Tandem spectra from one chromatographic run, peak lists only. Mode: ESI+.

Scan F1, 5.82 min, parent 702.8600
<mz>90.9766 158.9639 184.0731 191.1865 207.7812 226.9514 230.8264 256.8432 294.9390 299.8987 300.8669 311.3821 344.1201 362.9260 428.2191</mz>
<int>415 483 71 12 12 999 13 12 21 12 12 11 11 130 13</int>

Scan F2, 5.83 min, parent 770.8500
<mz>90.9765 157.9184 158.9640 212.1322 226.9513 362.9284 497.5525 652.4503</mz>
<int>497 25 409 23 999 145 29 28</int>

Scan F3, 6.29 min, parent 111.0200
<mz>55.9348 68.9629 69.9343 70.9421 70.9581 71.9295 72.9373 77.9989 78.9990 87.0041 88.0043 88.9524 88.9684 89.0019 90.9479 96.0092 97.0095 98.0069 100.0114 106.0148 106.9793 108.9585</mz>
<int>111 28 204 376 730 22 67 194 37 999 940 129 220 182 36 77 385 54 27 23 26 29</int>

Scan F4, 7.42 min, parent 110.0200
<mz>59.0049 67.0629 68.9629 69.9342 70.9421 71.9292 72.9372 77.9990 87.0040 88.0044 90.9478 96.0093 97.0093</mz>
<int>11 13 24 147 20 18 129 190 999 64 54 96 16</int>

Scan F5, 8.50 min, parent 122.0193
<mz>56.9653 60.9869 62.9294 72.9374 78.9972 79.0180 79.0545 80.9304 84.9596 97.0076 99.0033 100.0246 102.9708 104.0087 107.0728 116.9662 120.0237 122.0192</mz>
<int>7 29 21 6 57 10 7 6 59 217 47 11 5 41 12 21 20 999</int>

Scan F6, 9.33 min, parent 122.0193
<mz>60.9869 62.9295 78.9972 80.9929 84.9597 88.0233 97.0076 99.0034 100.0240 102.9701 103.9360 104.0088 107.0729 120.0235 122.0192</mz>
<int>35 13 53 10 80 6 211 51 8 12 6 43 38 13 999</int>

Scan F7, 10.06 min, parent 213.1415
<mz>50.0525 85.0789 129.0483 130.9334 131.0266 131.9301 145.0431 148.9430 149.9414 195.1315 197.1109 213.1417</mz>
<int>43 56 293 86 62 142 413 79 267 134 79 999</int>

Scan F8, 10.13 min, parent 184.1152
<mz>59.9307 60.9310 60.9581 61.0108 75.0263 77.0055 79.0212 81.0700 84.9597 93.0367 95.0159 100.9569 102.9544 113.9638 114.9561 115.9639 118.9673 119.9675 120.9648 141.9832 142.9850 143.9808 150.9571 151.9584 152.9548 161.0992 175.9704 184.1138</mz>
<int>61 20 58 145 49 149 149 259 116 185 380 60 26 20 18 97 999 273 576 255 98 162 152 59 85 386 19 23</int>

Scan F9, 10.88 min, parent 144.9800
<mz>62.9294 103.9555 120.9648 121.9661 131.9618 144.9822</mz>
<int>213 120 16 999 10 40</int>

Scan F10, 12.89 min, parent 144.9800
<mz>62.9294 103.9554 121.9660 131.9614 144.9820</mz>
<int>199 111 999 11 41</int>

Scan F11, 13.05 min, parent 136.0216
<mz>73.3591 75.4754 78.7456 104.5584 123.3142 136.0217</mz>
<int>29 27 31 34 36 999</int>

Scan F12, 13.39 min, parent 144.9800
<mz>62.9295 103.9556 121.9662 122.9697 131.9617 144.9822</mz>
<int>220 117 999 11 13 40</int>

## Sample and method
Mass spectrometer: Q Exactive
Method: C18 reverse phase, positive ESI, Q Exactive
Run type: blank
Dataset: ABX 3D Mouse Plates 17-21
Repository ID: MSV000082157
